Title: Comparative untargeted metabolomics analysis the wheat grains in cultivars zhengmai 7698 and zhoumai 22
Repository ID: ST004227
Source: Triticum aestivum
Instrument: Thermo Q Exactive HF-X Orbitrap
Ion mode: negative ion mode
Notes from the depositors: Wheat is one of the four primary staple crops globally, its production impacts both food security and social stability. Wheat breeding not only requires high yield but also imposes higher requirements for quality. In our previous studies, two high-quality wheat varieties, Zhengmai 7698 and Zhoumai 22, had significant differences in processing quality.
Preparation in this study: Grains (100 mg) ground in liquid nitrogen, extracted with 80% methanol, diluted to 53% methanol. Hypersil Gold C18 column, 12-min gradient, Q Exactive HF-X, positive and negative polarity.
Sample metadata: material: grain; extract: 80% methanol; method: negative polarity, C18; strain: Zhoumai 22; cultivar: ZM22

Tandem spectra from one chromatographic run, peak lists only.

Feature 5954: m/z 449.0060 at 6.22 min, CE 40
# m/z | 相対強度
116.996 | 17.2
199.134 | 62.0
214.943 | 79.6
228.992 | 20.6
240.993 | 19.6
256.987 | 17.5
260.999 | 16.6
264.993 | 41.7
276.995 | 17.1
284.996 | 39.2
300.995 | 35.7
302.991 | 19.0
305.005 | 28.4
325.008 | 25.6
329.233 | 60.4
348.994 | 18.9
359.286 | 18.9
368.993 | 21.6
389.002 | 34.2
409.007 | 29.1
429.006 | 40.4
449.012 | 100.0

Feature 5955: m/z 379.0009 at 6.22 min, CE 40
# m/z | 相対強度
68.995 | 7.3
112.984 | 6.4
130.992 | 5.7
146.960 | 46.2
174.956 | 100.0
202.992 | 7.2
223.001 | 4.6
226.996 | 4.9
230.989 | 4.7
240.992 | 5.0
242.944 | 24.8
250.992 | 8.3
252.988 | 8.9
268.988 | 5.5
271.002 | 7.1
278.993 | 5.2
290.985 | 25.8
298.999 | 12.5
318.988 | 21.7
338.995 | 22.5
359.002 | 21.1
379.003 | 42.5

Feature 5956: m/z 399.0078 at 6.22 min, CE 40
# m/z | 相対強度
178.994 | 16.7
202.995 | 15.4
214.993 | 20.1
216.992 | 16.0
228.992 | 15.6
235.000 | 19.1
240.993 | 14.2
250.996 | 15.0
252.993 | 24.8
255.009 | 19.3
266.990 | 18.1
271.003 | 15.3
275.016 | 13.0
290.992 | 43.6
298.992 | 18.2
311.000 | 13.5
318.988 | 36.6
330.991 | 12.4
338.995 | 50.6
359.000 | 42.4
379.006 | 49.9
399.004 | 100.0

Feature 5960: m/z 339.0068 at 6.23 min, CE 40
# m/z | 相対強度
92.995 | 19.8
116.994 | 20.8
182.989 | 15.4
202.993 | 24.3
204.991 | 17.7
215.084 | 26.0
221.118 | 17.2
222.998 | 16.5
230.990 | 19.3
232.984 | 16.0
238.992 | 17.8
248.995 | 16.1
250.992 | 32.3
254.990 | 26.0
259.003 | 17.5
278.991 | 100.0
281.045 | 44.2
290.991 | 46.5
298.998 | 79.0
309.040 | 29.9
319.000 | 49.2
324.064 | 65.6

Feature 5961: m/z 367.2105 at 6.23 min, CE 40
# m/z | 相対強度
193.084 | 5.3
202.995 | 4.0
222.998 | 4.7
238.991 | 3.1
240.988 | 7.3
259.001 | 3.3
263.015 | 3.4
266.992 | 3.2
278.991 | 5.9
281.046 | 5.0
286.999 | 5.1
291.194 | 3.1
299.083 | 4.7
300.996 | 2.8
306.987 | 11.2
309.040 | 4.9
326.995 | 10.7
337.037 | 3.0
347.001 | 10.6
349.199 | 5.7
352.058 | 11.4
367.210 | 100.0

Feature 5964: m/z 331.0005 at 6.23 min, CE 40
# m/z | 相対強度
166.994 | 6.1
178.992 | 16.1
194.987 | 6.8
202.994 | 12.9
213.961 | 25.6
214.992 | 9.5
216.989 | 16.5
223.000 | 11.2
226.992 | 8.6
230.990 | 7.1
240.989 | 20.0
242.990 | 9.2
244.983 | 12.8
246.999 | 11.3
250.992 | 21.7
262.997 | 10.1
264.989 | 7.3
271.001 | 20.9
290.991 | 100.0
302.993 | 6.1
310.992 | 61.2
331.002 | 83.2

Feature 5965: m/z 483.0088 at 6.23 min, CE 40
# m/z | 相対強度
92.995 | 22.6
112.985 | 25.3
202.994 | 21.9
238.996 | 35.9
240.992 | 25.7
252.991 | 24.1
253.053 | 24.3
259.003 | 36.5
268.987 | 29.0
279.010 | 48.3
290.991 | 61.1
299.014 | 53.0
301.012 | 24.7
318.985 | 71.0
319.022 | 44.8
338.992 | 39.9
339.028 | 35.6
358.999 | 36.4
379.007 | 31.6
422.997 | 30.3
463.005 | 33.6
483.004 | 100.0

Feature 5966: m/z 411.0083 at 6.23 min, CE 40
# m/z | 相対強度
112.986 | 10.4
116.996 | 10.3
178.994 | 10.0
190.994 | 12.2
214.995 | 10.7
223.000 | 9.8
226.996 | 13.3
235.003 | 10.5
262.997 | 13.6
264.993 | 13.5
266.988 | 9.5
267.091 | 20.2
274.996 | 9.4
290.992 | 13.7
295.091 | 14.5
302.992 | 34.6
311.002 | 15.4
330.989 | 29.7
350.995 | 36.0
370.991 | 40.9
391.002 | 37.6
411.008 | 100.0

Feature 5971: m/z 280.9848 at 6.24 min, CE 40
# m/z | 相対強度
96.959 | 8.4
116.995 | 24.9
128.995 | 8.9
130.992 | 7.1
144.990 | 10.6
164.996 | 8.5
166.992 | 16.7
170.987 | 9.6
182.987 | 6.6
190.993 | 10.2
194.987 | 12.7
200.996 | 9.5
204.989 | 19.1
212.996 | 8.0
214.993 | 6.8
216.989 | 9.2
221.005 | 14.5
232.982 | 25.4
240.989 | 100.0
252.988 | 8.6
260.999 | 47.5
280.988 | 91.8

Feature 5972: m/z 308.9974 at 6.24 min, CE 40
# m/z | 相対強度
92.995 | 7.6
96.959 | 14.4
104.953 | 10.9
179.071 | 15.5
180.992 | 7.1
200.997 | 15.5
202.993 | 18.9
204.989 | 26.9
209.004 | 6.8
218.987 | 9.0
221.003 | 13.4
224.995 | 10.9
228.993 | 12.1
229.012 | 7.4
240.988 | 68.8
242.985 | 19.7
248.996 | 18.6
260.997 | 10.6
268.988 | 64.1
288.995 | 74.9
291.200 | 10.2
308.997 | 100.0

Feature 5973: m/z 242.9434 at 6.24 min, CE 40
# m/z | 相対強度
92.995 | 13.9
116.995 | 6.4
118.965 | 14.6
128.995 | 6.9
146.960 | 73.9
154.992 | 3.4
156.990 | 4.2
166.992 | 9.4
174.955 | 100.0
182.987 | 5.4
183.006 | 4.4
194.987 | 17.8
202.993 | 26.5
203.012 | 5.6
214.203 | 9.5
214.993 | 5.5
222.980 | 13.0
222.998 | 22.3
223.019 | 3.6

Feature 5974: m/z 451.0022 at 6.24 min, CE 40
# m/z | 相対強度
215.122 | 18.7
215.146 | 100.0
226.995 | 36.5
240.989 | 48.2
246.998 | 80.0
267.007 | 59.1
278.991 | 33.2
287.012 | 48.9
298.996 | 15.9
300.978 | 15.9
306.985 | 64.3
307.021 | 47.3
314.987 | 15.8
326.985 | 40.6
327.028 | 35.0
346.992 | 38.7
350.995 | 16.9
367.002 | 17.5
370.996 | 17.6
390.992 | 27.9
411.002 | 36.8
431.010 | 33.0

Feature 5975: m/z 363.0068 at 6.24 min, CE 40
# m/z | 相対強度
130.983 | 12.6
158.978 | 24.7
190.993 | 16.8
214.255 | 40.5
214.992 | 16.5
216.992 | 10.7
226.996 | 14.9
228.988 | 17.7
235.002 | 10.6
238.992 | 17.6
242.985 | 11.5
247.003 | 11.1
252.990 | 19.0
256.983 | 21.5
262.998 | 24.3
266.991 | 11.7
274.992 | 17.4
283.001 | 26.6
302.992 | 100.0
314.993 | 16.1
322.992 | 79.9
342.999 | 63.4

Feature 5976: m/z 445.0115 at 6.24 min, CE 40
# m/z | 相対強度
140.997 | 11.9
185.004 | 11.6
240.991 | 14.5
252.988 | 30.4
268.987 | 16.7
272.999 | 21.9
276.991 | 11.5
280.989 | 18.8
288.993 | 12.9
290.991 | 18.6
300.995 | 12.7
320.997 | 32.2
324.996 | 21.9
329.233 | 41.1
341.004 | 15.3
345.001 | 13.2
364.995 | 27.3
384.997 | 25.7
399.327 | 12.9
405.003 | 34.9
424.998 | 46.1
445.012 | 100.0

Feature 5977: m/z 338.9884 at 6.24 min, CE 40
# m/z | 相対強度
92.995 | 26.3
116.995 | 22.7
202.992 | 23.0
204.992 | 19.8
221.119 | 14.3
222.999 | 14.5
228.989 | 16.7
230.990 | 22.5
232.987 | 18.1
238.992 | 23.3
250.993 | 36.5
252.989 | 16.5
254.990 | 25.1
259.003 | 20.2
271.003 | 17.0
278.991 | 100.0
281.046 | 52.3
290.992 | 46.8
298.999 | 80.1
309.041 | 41.4
318.999 | 53.1
324.064 | 74.6

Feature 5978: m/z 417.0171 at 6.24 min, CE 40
# m/z | 相対強度
178.994 | 35.4
216.992 | 38.6
233.006 | 28.9
240.988 | 50.6
248.999 | 42.8
252.988 | 99.3
264.993 | 29.9
272.995 | 80.7
288.995 | 53.4
290.986 | 94.2
293.003 | 63.4
300.990 | 38.0
308.999 | 36.3
313.010 | 35.9
316.992 | 55.9
328.989 | 37.0
336.990 | 84.2
349.204 | 47.3
356.995 | 72.8
373.258 | 48.8
376.998 | 98.2
397.001 | 100.0

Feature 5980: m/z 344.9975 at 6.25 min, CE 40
# m/z | 相対強度
171.104 | 12.2
190.992 | 18.9
215.992 | 12.6
216.018 | 17.2
218.987 | 17.0
228.988 | 24.7
237.000 | 13.6
238.996 | 12.6
240.993 | 13.8
247.207 | 33.9
256.988 | 35.4
264.988 | 88.7
265.218 | 32.0
276.994 | 23.6
278.991 | 22.5
280.988 | 16.7
284.998 | 65.0
291.197 | 20.6
304.995 | 56.5
309.208 | 55.7
325.003 | 68.6
327.218 | 100.0

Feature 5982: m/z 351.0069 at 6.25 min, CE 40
# m/z | 相対強度
116.996 | 11.2
178.994 | 21.9
202.992 | 12.4
206.989 | 11.3
214.992 | 17.3
216.989 | 27.8
226.993 | 19.3
235.002 | 11.2
240.989 | 21.6
242.986 | 16.3
244.982 | 18.8
247.000 | 24.9
250.993 | 18.8
262.993 | 22.0
264.989 | 15.3
266.989 | 11.6
271.001 | 21.6
283.005 | 11.2
290.991 | 100.0
302.992 | 19.3
310.991 | 59.2
330.997 | 63.8

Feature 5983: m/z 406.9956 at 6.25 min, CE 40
# m/z | 相対強度
68.995 | 27.8
92.995 | 38.5
112.986 | 27.8
116.996 | 26.7
166.994 | 26.2
170.989 | 27.5
190.995 | 26.5
202.994 | 37.3
216.110 | 44.1
216.136 | 41.2
240.992 | 27.7
252.993 | 35.1
290.985 | 42.6
298.998 | 34.5
300.994 | 47.7
307.002 | 32.0
318.987 | 36.3
326.995 | 69.5
338.992 | 29.2
346.995 | 71.2
366.994 | 100.0
387.004 | 99.4

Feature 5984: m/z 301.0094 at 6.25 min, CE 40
# m/z | 相対強度
116.995 | 38.9
132.990 | 12.8
144.990 | 17.1
164.996 | 14.4
166.992 | 28.3
185.002 | 15.5
194.987 | 28.6
197.002 | 10.7
200.996 | 13.6
204.991 | 24.1
212.999 | 16.9
214.992 | 16.9
216.989 | 27.9
221.003 | 18.3
232.982 | 54.2
233.005 | 13.6
240.988 | 100.0
252.988 | 57.8
261.001 | 56.4
272.997 | 13.2
280.989 | 60.6
281.010 | 49.0

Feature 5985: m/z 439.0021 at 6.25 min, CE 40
# m/z | 相対強度
92.995 | 13.0
112.986 | 9.8
178.995 | 10.1
214.994 | 10.3
216.993 | 13.9
223.147 | 12.6
227.168 | 11.9
228.992 | 11.6
252.991 | 10.6
264.993 | 13.8
266.991 | 18.4
274.998 | 14.1
292.987 | 10.3
300.978 | 13.5
314.995 | 18.3
338.994 | 17.2
350.995 | 9.8
358.989 | 24.8
371.244 | 100.0
378.993 | 27.7
399.004 | 30.1
419.003 | 38.4

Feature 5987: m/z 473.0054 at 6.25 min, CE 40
# m/z | 相対強度
112.986 | 16.5
116.996 | 12.1
146.989 | 10.2
166.994 | 9.4
214.273 | 100.0
238.996 | 10.0
240.991 | 11.5
252.990 | 10.3
273.000 | 10.6
276.992 | 9.9
301.002 | 32.2
304.989 | 10.9
328.983 | 62.2
348.997 | 30.2
368.999 | 18.9
373.003 | 13.7
389.007 | 9.7
392.991 | 18.4
412.994 | 16.7
432.997 | 19.1
453.011 | 26.5
473.010 | 74.0

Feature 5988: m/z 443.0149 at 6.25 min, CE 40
# m/z | 相対強度
102.956 | 34.2
112.986 | 25.7
202.995 | 13.4
226.996 | 14.3
238.934 | 14.4
240.992 | 13.3
250.996 | 14.7
274.998 | 12.8
278.991 | 13.0
290.990 | 12.9
298.997 | 14.2
301.002 | 30.4
302.992 | 12.8
314.993 | 23.6
327.222 | 18.9
342.991 | 26.2
362.996 | 27.7
374.264 | 31.2
383.000 | 27.8
403.003 | 38.4
423.009 | 36.2
443.011 | 100.0

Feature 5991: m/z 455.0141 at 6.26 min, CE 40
# m/z | 相対強度
112.986 | 13.4
128.997 | 9.4
216.992 | 10.5
223.001 | 8.7
238.994 | 9.4
240.988 | 25.5
243.010 | 9.4
290.986 | 100.0
300.992 | 18.8
310.993 | 57.7
326.992 | 17.8
328.988 | 10.9
330.998 | 52.2
351.006 | 28.4
354.988 | 12.2
366.990 | 8.6
374.997 | 28.8
387.244 | 10.5
394.998 | 19.9
415.005 | 27.9
435.009 | 21.3
455.016 | 64.6

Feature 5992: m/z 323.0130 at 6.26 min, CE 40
# m/z | 相対強度
92.995 | 16.7
95.050 | 18.6
116.995 | 16.9
171.102 | 27.1
178.992 | 24.4
192.989 | 17.7
198.998 | 20.4
214.992 | 40.1
215.074 | 24.8
216.989 | 65.2
219.005 | 21.9
223.134 | 16.2
235.000 | 36.0
242.991 | 28.2
254.990 | 30.6
262.993 | 57.0
282.985 | 53.5
283.012 | 44.4
302.993 | 100.0
303.026 | 20.8
305.176 | 21.3
308.069 | 18.3

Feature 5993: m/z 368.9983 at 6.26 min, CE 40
# m/z | 相対強度
164.929 | 8.6
178.992 | 18.3
185.003 | 7.9
205.010 | 10.0
214.993 | 11.0
216.989 | 29.5
225.018 | 8.0
240.993 | 17.0
244.988 | 25.3
245.024 | 9.0
252.993 | 14.7
264.990 | 39.7
268.988 | 10.9
278.990 | 7.9
280.989 | 16.3
284.996 | 16.1
288.995 | 33.6
300.993 | 19.6
308.996 | 27.2
328.991 | 66.6
348.999 | 56.3
369.003 | 100.0

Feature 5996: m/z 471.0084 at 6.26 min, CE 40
# m/z | 相対強度
92.995 | 15.3
112.986 | 15.3
178.995 | 14.1
190.994 | 18.5
213.773 | 77.9
216.991 | 14.7
228.991 | 14.2
264.993 | 14.7
278.988 | 21.9
300.984 | 43.4
306.987 | 15.4
314.991 | 14.4
322.996 | 14.5
326.992 | 17.6
342.988 | 13.9
347.002 | 18.7
370.998 | 17.6
390.995 | 32.4
410.998 | 28.8
430.996 | 21.4
451.003 | 44.3
471.008 | 100.0

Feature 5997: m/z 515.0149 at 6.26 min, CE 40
# m/z | 相対強度
57.033 | 28.7
59.013 | 8.5
99.045 | 10.7
101.024 | 14.9
112.985 | 8.8
146.960 | 40.6
174.955 | 100.0
242.943 | 46.4
252.993 | 8.3
264.992 | 7.0
271.002 | 11.1
300.987 | 14.8
302.992 | 15.3
310.936 | 16.4
330.985 | 10.4
331.022 | 10.1
350.991 | 10.6
370.999 | 12.9
371.250 | 10.2
391.002 | 7.0
495.024 | 7.1
515.020 | 24.5

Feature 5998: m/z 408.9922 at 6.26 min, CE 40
# m/z | 相対強度
59.013 | 47.7
78.959 | 24.7
96.959 | 21.5
215.049 | 84.3
216.991 | 25.5
233.005 | 22.7
249.113 | 54.9
252.988 | 45.6
280.987 | 22.6
288.994 | 26.4
300.997 | 76.6
302.992 | 30.9
304.988 | 100.0
308.998 | 27.1
319.160 | 25.3
320.999 | 28.8
324.996 | 46.5
328.993 | 70.1
340.992 | 26.9
349.001 | 49.4
368.995 | 58.3
389.002 | 72.7

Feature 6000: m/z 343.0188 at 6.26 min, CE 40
# m/z | 相対強度
68.995 | 21.5
112.985 | 25.8
171.102 | 11.0
178.992 | 12.3
190.994 | 10.9
201.113 | 16.2
209.118 | 11.9
214.992 | 24.7
216.989 | 22.4
226.992 | 11.7
228.989 | 17.3
235.000 | 19.3
242.986 | 17.4
252.988 | 14.6
256.984 | 19.7
262.993 | 35.8
266.986 | 11.0
274.995 | 11.8
275.035 | 16.0
283.003 | 39.6
302.992 | 100.0
322.991 | 79.7

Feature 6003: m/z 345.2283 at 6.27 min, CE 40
# m/z | 相対強度
190.993 | 4.8
215.208 | 3.4
215.235 | 4.6
218.988 | 3.3
228.992 | 7.5
238.993 | 3.8
240.992 | 4.4
247.207 | 5.8
256.988 | 8.6
264.988 | 23.9
265.218 | 5.2
276.988 | 9.0
278.985 | 6.1
280.982 | 6.8
284.999 | 18.2
296.996 | 3.8
304.995 | 16.3
309.208 | 10.3
316.990 | 3.2
325.002 | 17.1
327.218 | 17.2
345.228 | 100.0

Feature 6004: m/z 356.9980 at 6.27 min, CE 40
# m/z | 相対強度
92.994 | 14.6
99.044 | 11.0
112.985 | 12.4
116.995 | 16.9
132.989 | 10.1
154.992 | 16.1
182.988 | 10.8
202.993 | 12.8
204.989 | 12.5
215.029 | 16.3
228.988 | 10.7
240.989 | 31.6
252.988 | 10.7
266.986 | 50.7
268.983 | 31.6
276.988 | 33.3
288.988 | 21.3
290.985 | 14.9
296.997 | 33.5
316.981 | 92.2
336.989 | 69.8
356.998 | 100.0

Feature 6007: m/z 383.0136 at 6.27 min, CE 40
# m/z | 相対強度
190.995 | 22.4
211.001 | 21.1
218.987 | 24.2
226.994 | 24.1
228.988 | 33.5
231.008 | 16.5
238.993 | 42.6
247.002 | 18.4
252.994 | 16.5
256.984 | 36.3
259.000 | 36.1
262.997 | 17.9
266.990 | 26.2
274.999 | 33.2
276.995 | 17.0
279.013 | 20.8
283.000 | 30.8
302.992 | 100.0
314.993 | 43.6
322.993 | 92.3
342.991 | 85.8
362.995 | 93.0

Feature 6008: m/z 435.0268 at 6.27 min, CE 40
# m/z | 相対強度
92.996 | 28.1
202.995 | 41.7
216.991 | 29.3
223.001 | 39.2
240.989 | 57.1
250.997 | 38.0
266.992 | 44.9
271.003 | 38.2
290.991 | 100.0
299.086 | 31.5
300.988 | 59.0
310.998 | 45.3
314.991 | 30.2
326.994 | 50.7
328.986 | 26.2
330.998 | 60.7
334.996 | 51.7
354.993 | 58.6
367.212 | 83.1
374.999 | 68.6
395.000 | 79.0
415.002 | 84.6

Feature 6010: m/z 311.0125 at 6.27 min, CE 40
# m/z | 相対強度
118.967 | 8.1
146.960 | 54.9
174.955 | 100.0
178.991 | 6.0
194.990 | 3.2
199.136 | 3.7
202.992 | 15.6
204.989 | 7.8
214.991 | 6.2
215.227 | 10.0
216.990 | 5.6
222.999 | 13.0
230.986 | 11.0
240.989 | 14.1
242.944 | 7.9
242.990 | 5.4
244.984 | 5.3
250.993 | 21.7
262.998 | 5.0
271.003 | 20.3
290.992 | 46.3
291.025 | 8.1

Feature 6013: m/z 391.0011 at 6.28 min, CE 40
# m/z | 相対強度
78.958 | 25.7
171.103 | 14.0
214.992 | 14.0
216.988 | 26.0
242.991 | 9.8
262.998 | 15.1
264.988 | 14.8
266.986 | 76.9
283.004 | 12.9
286.992 | 46.3
290.994 | 17.2
302.992 | 33.0
307.000 | 18.5
311.000 | 20.9
323.192 | 9.5
330.989 | 32.3
331.247 | 22.5
345.174 | 9.5
350.995 | 41.8
370.999 | 39.0
373.256 | 11.9
391.005 | 100.0

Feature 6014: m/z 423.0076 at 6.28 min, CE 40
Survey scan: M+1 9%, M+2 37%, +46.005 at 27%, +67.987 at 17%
# m/z | 相対強度
116.996 | 10.8
190.993 | 11.1
211.001 | 15.1
226.995 | 12.9
228.992 | 16.1
248.998 | 13.8
274.998 | 13.8
276.993 | 10.6
278.986 | 100.0
298.992 | 73.9
300.983 | 14.6
314.993 | 24.3
318.999 | 41.3
322.998 | 14.4
334.992 | 12.3
339.008 | 17.8
342.989 | 32.2
355.250 | 19.7
362.996 | 32.6
377.296 | 17.7
383.001 | 36.5
403.005 | 42.5

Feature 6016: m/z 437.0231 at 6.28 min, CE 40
# m/z | 相対強度
214.924 | 20.8
214.950 | 55.8
216.992 | 23.4
223.002 | 14.1
240.991 | 14.1
252.989 | 94.1
266.990 | 23.6
272.995 | 100.0
288.995 | 26.6
290.992 | 23.9
293.005 | 55.1
300.988 | 23.9
308.997 | 15.5
313.012 | 56.4
316.991 | 22.2
328.990 | 17.8
333.019 | 19.2
336.998 | 31.4
356.988 | 31.4
377.003 | 40.8
396.999 | 31.8
417.009 | 47.6

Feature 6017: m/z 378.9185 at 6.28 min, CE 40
# m/z | 相対強度
68.995 | 5.1
112.984 | 6.1
118.967 | 5.9
130.994 | 3.3
146.960 | 46.4
174.955 | 100.0
202.995 | 5.1
223.002 | 3.6
240.989 | 5.5
242.944 | 28.7
250.997 | 7.5
252.988 | 8.3
268.989 | 4.5
271.004 | 5.0
273.000 | 3.4
278.994 | 5.7
290.992 | 22.6
298.994 | 8.3
311.000 | 3.8
318.988 | 23.3
338.995 | 21.0
359.002 | 22.1

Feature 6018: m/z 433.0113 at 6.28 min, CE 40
# m/z | 相対強度
92.995 | 13.1
152.997 | 17.6
202.994 | 15.8
209.004 | 13.0
229.011 | 19.5
240.988 | 56.7
264.993 | 15.9
268.988 | 43.4
269.024 | 14.5
276.993 | 17.0
288.995 | 49.0
300.990 | 27.8
304.990 | 18.6
306.986 | 15.7
308.995 | 35.3
324.995 | 14.0
329.006 | 27.3
352.992 | 43.3
372.997 | 30.7
392.988 | 39.5
413.004 | 43.0
433.010 | 100.0

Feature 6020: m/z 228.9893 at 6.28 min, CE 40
# m/z | 相対強度
68.995 | 2.3
92.995 | 13.7
108.990 | 2.3
116.996 | 3.1
140.995 | 12.9
142.991 | 8.2
152.996 | 2.3
153.127 | 3.7
159.007 | 2.0
161.001 | 18.1
168.990 | 5.9
178.992 | 12.1
180.991 | 6.5
181.010 | 10.3
188.996 | 30.4
197.118 | 7.0
200.998 | 2.0
208.985 | 7.0
209.005 | 33.8
215.131 | 3.2
215.246 | 8.0
228.991 | 100.0

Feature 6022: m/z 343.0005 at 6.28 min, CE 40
# m/z | 相対強度
68.994 | 15.6
92.995 | 11.1
112.984 | 17.6
193.050 | 13.1
201.112 | 25.4
209.118 | 15.8
214.992 | 23.0
216.989 | 27.2
226.992 | 14.9
228.989 | 13.2
235.000 | 24.4
242.986 | 15.7
252.988 | 15.2
254.990 | 13.8
256.988 | 17.7
262.992 | 38.2
266.986 | 15.4
274.998 | 15.3
283.005 | 42.3
302.992 | 100.0
322.998 | 83.9
342.996 | 100.0

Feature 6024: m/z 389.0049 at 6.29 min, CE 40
# m/z | 相対強度
92.995 | 19.7
173.002 | 22.9
178.994 | 12.6
214.071 | 48.7
214.994 | 16.8
216.989 | 21.9
236.999 | 13.0
244.987 | 12.6
252.988 | 34.6
264.995 | 17.0
280.989 | 20.2
288.995 | 29.6
300.998 | 36.9
302.992 | 12.2
304.989 | 14.0
308.999 | 33.6
321.002 | 12.2
328.992 | 64.7
340.991 | 14.1
348.999 | 61.0
368.996 | 50.5
389.005 | 100.0

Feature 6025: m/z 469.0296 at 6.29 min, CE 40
# m/z | 相対強度
92.995 | 19.8
112.985 | 18.0
192.992 | 15.9
214.994 | 20.0
228.991 | 16.9
255.008 | 14.7
264.989 | 100.0
266.987 | 16.7
278.990 | 37.2
284.996 | 82.8
300.983 | 18.2
305.003 | 98.7
325.010 | 66.1
340.992 | 25.5
344.975 | 14.8
345.018 | 51.9
348.998 | 17.4
364.985 | 15.1
369.001 | 26.2
409.002 | 32.7
429.003 | 27.1
449.007 | 39.6

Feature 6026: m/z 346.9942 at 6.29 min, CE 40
# m/z | 相対強度
68.995 | 15.5
92.995 | 10.9
112.985 | 14.2
116.995 | 14.0
130.992 | 21.9
190.992 | 21.1
194.990 | 11.3
202.993 | 16.4
218.989 | 18.2
222.998 | 15.9
226.995 | 12.2
238.992 | 33.4
240.989 | 62.6
256.988 | 10.7
259.001 | 24.0
266.992 | 28.1
278.991 | 56.3
286.999 | 36.3
298.998 | 15.9
306.987 | 100.0
307.017 | 11.8
326.995 | 75.8

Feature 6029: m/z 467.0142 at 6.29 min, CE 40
# m/z | 相対強度
112.985 | 75.3
214.950 | 29.0
214.975 | 88.4
214.991 | 29.4
228.991 | 19.0
252.994 | 28.0
278.988 | 18.5
301.013 | 19.1
302.991 | 56.5
322.997 | 36.4
331.249 | 100.0
338.992 | 27.6
343.003 | 37.4
353.235 | 31.2
366.991 | 27.6
387.001 | 31.0
399.184 | 20.5
399.236 | 77.7
407.005 | 31.4
427.003 | 38.2
447.005 | 50.4
467.014 | 92.9

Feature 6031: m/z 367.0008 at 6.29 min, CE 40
# m/z | 相対強度
178.993 | 12.8
190.993 | 15.1
202.993 | 21.5
216.748 | 31.0
216.990 | 13.2
223.000 | 23.6
238.992 | 30.8
240.988 | 54.5
243.006 | 15.9
250.995 | 14.0
259.000 | 15.7
263.013 | 14.8
266.989 | 20.0
278.983 | 41.9
286.990 | 29.4
290.988 | 13.7
298.994 | 13.6
300.998 | 13.7
306.984 | 84.5
326.984 | 98.2
346.991 | 100.0
352.058 | 20.6

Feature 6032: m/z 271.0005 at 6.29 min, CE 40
# m/z | 相対強度
92.994 | 10.1
108.990 | 20.4
116.995 | 12.4
154.992 | 25.4
164.995 | 12.1
166.994 | 9.0
182.989 | 7.1
183.008 | 10.1
186.998 | 19.8
190.994 | 13.3
202.992 | 55.6
203.012 | 8.2
204.989 | 100.0
211.002 | 22.8
211.021 | 7.6
215.216 | 21.7
220.987 | 6.4
223.000 | 34.0
230.990 | 31.2
231.010 | 21.7
242.989 | 11.3
250.993 | 81.0

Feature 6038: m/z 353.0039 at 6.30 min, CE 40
# m/z | 相対強度
92.995 | 18.8
116.995 | 18.1
140.996 | 16.7
178.992 | 27.4
193.084 | 83.8
216.989 | 53.5
217.143 | 37.5
224.997 | 17.3
226.993 | 26.4
228.990 | 48.2
244.985 | 20.4
247.000 | 17.4
248.996 | 37.3
252.987 | 25.0
264.988 | 87.2
266.986 | 100.0
273.000 | 39.7
284.998 | 35.2
292.987 | 74.9
312.988 | 95.8
332.991 | 82.6
351.216 | 24.0

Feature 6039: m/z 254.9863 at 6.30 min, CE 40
# m/z | 相対強度
68.995 | 5.1
92.995 | 22.4
116.995 | 4.2
128.995 | 4.8
140.995 | 6.1
164.995 | 3.5
166.994 | 11.8
167.012 | 2.6
178.992 | 6.8
187.001 | 4.8
187.019 | 2.1
194.987 | 13.3
195.007 | 2.7
204.991 | 3.9
206.989 | 8.4
207.007 | 2.4
214.993 | 29.8
215.014 | 5.6
217.031 | 4.3
226.992 | 3.6
235.001 | 21.6
254.990 | 100.0

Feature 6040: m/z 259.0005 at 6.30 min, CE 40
# m/z | 相対強度
68.995 | 12.0
92.994 | 12.0
102.948 | 14.3
116.996 | 7.3
140.995 | 14.2
142.992 | 22.7
146.938 | 16.0
152.995 | 8.6
154.992 | 22.3
173.062 | 6.8
174.998 | 15.1
188.997 | 9.8
190.928 | 8.8
190.992 | 61.5
192.989 | 100.0
199.002 | 11.1
210.999 | 24.3
216.932 | 11.2
218.987 | 60.1
219.008 | 12.2
230.985 | 45.5
238.993 | 88.3

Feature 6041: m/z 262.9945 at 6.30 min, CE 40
# m/z | 相対強度
116.994 | 11.8
128.995 | 18.1
132.990 | 9.4
156.990 | 14.2
166.992 | 28.7
176.998 | 7.4
178.992 | 21.3
187.001 | 7.3
194.987 | 51.1
195.007 | 8.6
202.992 | 56.7
203.013 | 9.9
214.914 | 27.0
214.992 | 40.9
215.013 | 7.9
219.175 | 30.8
222.983 | 21.3
223.002 | 79.2
234.999 | 9.4
242.990 | 100.0
243.015 | 43.9
262.997 | 98.3

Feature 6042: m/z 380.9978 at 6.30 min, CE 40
# m/z | 相対強度
214.995 | 14.6
216.992 | 14.5
226.995 | 12.5
228.989 | 27.1
252.988 | 38.9
256.987 | 14.3
264.988 | 21.2
266.986 | 16.1
272.997 | 20.7
276.991 | 16.1
280.988 | 22.3
290.986 | 27.2
292.989 | 22.6
294.985 | 13.4
300.995 | 71.3
312.997 | 14.4
314.992 | 12.6
320.995 | 45.4
340.992 | 100.0
351.050 | 22.1
360.999 | 71.1
366.080 | 12.8

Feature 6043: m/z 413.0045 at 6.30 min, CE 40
# m/z | 相対強度
141.066 | 75.2
228.991 | 21.2
238.995 | 21.0
240.989 | 47.4
256.987 | 19.8
264.993 | 32.3
268.988 | 40.8
271.148 | 31.5
276.993 | 31.3
288.994 | 40.7
292.989 | 26.5
300.993 | 43.2
302.991 | 26.8
304.987 | 19.2
306.985 | 30.2
309.000 | 21.4
312.989 | 43.1
324.998 | 29.7
332.995 | 39.4
352.993 | 100.0
373.000 | 76.4
392.993 | 82.6

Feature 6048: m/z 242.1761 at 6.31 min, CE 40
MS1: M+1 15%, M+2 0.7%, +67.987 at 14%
# m/z | 相対強度
146.960 | 2.1
174.955 | 3.2
181.159 | 21.4
198.185 | 1.3
224.165 | 4.5
225.149 | 33.7
242.176 | 100.0

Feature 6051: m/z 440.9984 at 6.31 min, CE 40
# m/z | 相対強度
112.985 | 16.0
146.962 | 20.0
169.088 | 15.4
174.955 | 33.2
228.992 | 19.2
237.076 | 15.6
237.114 | 18.0
264.994 | 29.5
266.987 | 54.8
300.987 | 37.5
304.919 | 19.2
312.996 | 24.8
314.992 | 25.0
316.981 | 73.0
336.989 | 42.0
340.995 | 26.4
352.991 | 28.0
361.003 | 25.7
373.260 | 100.0
380.994 | 33.5
400.997 | 38.3
421.006 | 46.1

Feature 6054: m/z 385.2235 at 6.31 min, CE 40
# m/z | 相対強度
112.985 | 100.0
180.973 | 15.6
217.955 | 4.2
228.989 | 3.5
240.988 | 7.2
248.961 | 14.5
249.111 | 6.7
260.995 | 4.0
267.197 | 32.5
276.988 | 9.1
278.985 | 9.0
281.003 | 3.9
293.176 | 22.3
296.996 | 4.4
300.995 | 3.7
304.981 | 6.6
316.980 | 5.1
324.989 | 11.4
344.985 | 8.9
364.988 | 14.1
367.212 | 3.5
385.222 | 48.6

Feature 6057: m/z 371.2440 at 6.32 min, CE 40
# m/z | 相対強度
57.033 | 5.2
92.995 | 4.5
178.992 | 4.2
213.186 | 4.5
214.200 | 8.1
214.992 | 4.1
216.989 | 6.3
227.165 | 16.9
239.166 | 4.7
242.986 | 3.8
262.993 | 4.5
264.993 | 4.7
266.990 | 6.0
283.005 | 3.7
290.992 | 11.7
302.985 | 9.6
310.998 | 7.9
311.223 | 6.3
327.255 | 4.0
330.996 | 11.1
350.996 | 11.3
371.244 | 100.0

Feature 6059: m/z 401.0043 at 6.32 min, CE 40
# m/z | 相対強度
216.991 | 11.1
228.989 | 24.3
248.999 | 13.1
252.993 | 15.0
256.988 | 22.8
264.994 | 18.7
266.986 | 15.2
273.000 | 10.8
276.994 | 22.1
281.082 | 18.0
290.986 | 20.4
292.990 | 16.9
296.996 | 19.2
300.996 | 17.2
312.996 | 11.5
317.007 | 12.7
320.992 | 24.4
332.253 | 26.3
340.992 | 63.8
360.999 | 42.4
381.003 | 43.2
401.006 | 100.0

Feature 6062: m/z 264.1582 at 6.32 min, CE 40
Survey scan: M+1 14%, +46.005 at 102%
# m/z | 相対強度
79.957 | 1.5
106.980 | 1.0
179.997 | 0.7
195.992 | 1.1
196.170 | 2.8
197.154 | 2.4
203.998 | 1.6
215.999 | 0.8
216.139 | 1.1
217.122 | 0.8
220.181 | 1.6
224.005 | 2.1
224.166 | 0.6
236.166 | 1.5
237.149 | 1.0
243.994 | 2.2
244.015 | 1.0
244.132 | 9.0
246.148 | 6.9
248.129 | 0.7
250.147 | 0.8
264.158 | 100.0

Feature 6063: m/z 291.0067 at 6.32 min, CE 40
# m/z | 相対強度
92.994 | 16.4
108.991 | 10.1
116.995 | 16.7
154.992 | 40.2
164.997 | 12.6
166.992 | 16.8
175.001 | 13.5
186.999 | 27.4
194.989 | 10.8
202.992 | 66.9
204.989 | 85.5
207.008 | 18.9
217.203 | 22.9
223.000 | 50.7
230.986 | 44.2
231.008 | 9.9
240.989 | 45.9
242.990 | 24.3
243.012 | 11.3
250.993 | 100.0
270.983 | 50.3
271.009 | 69.3

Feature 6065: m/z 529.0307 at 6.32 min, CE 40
# m/z | 相対強度
112.985 | 11.2
120.941 | 6.4
213.815 | 100.0
213.840 | 8.6
225.018 | 8.2
252.990 | 7.5
259.001 | 7.4
276.994 | 18.7
296.997 | 14.0
301.003 | 27.7
304.987 | 8.9
312.994 | 8.1
317.003 | 9.4
324.994 | 19.9
344.999 | 11.7
365.005 | 22.1
385.015 | 18.6
449.002 | 8.3
469.001 | 11.0
489.004 | 10.1
495.033 | 6.9
509.016 | 13.5

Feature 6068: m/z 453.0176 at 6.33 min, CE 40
# m/z | 相対強度
112.985 | 100.0
170.989 | 3.8
180.972 | 22.7
213.748 | 29.2
240.988 | 8.3
248.961 | 41.3
249.112 | 8.4
267.199 | 4.4
268.988 | 5.1
288.995 | 6.4
301.011 | 4.7
308.997 | 3.8
316.952 | 4.0
317.104 | 6.5
328.996 | 4.9
333.173 | 4.7
352.991 | 6.5
372.998 | 8.2
385.221 | 9.1
392.996 | 9.8
412.998 | 9.3
433.007 | 12.4
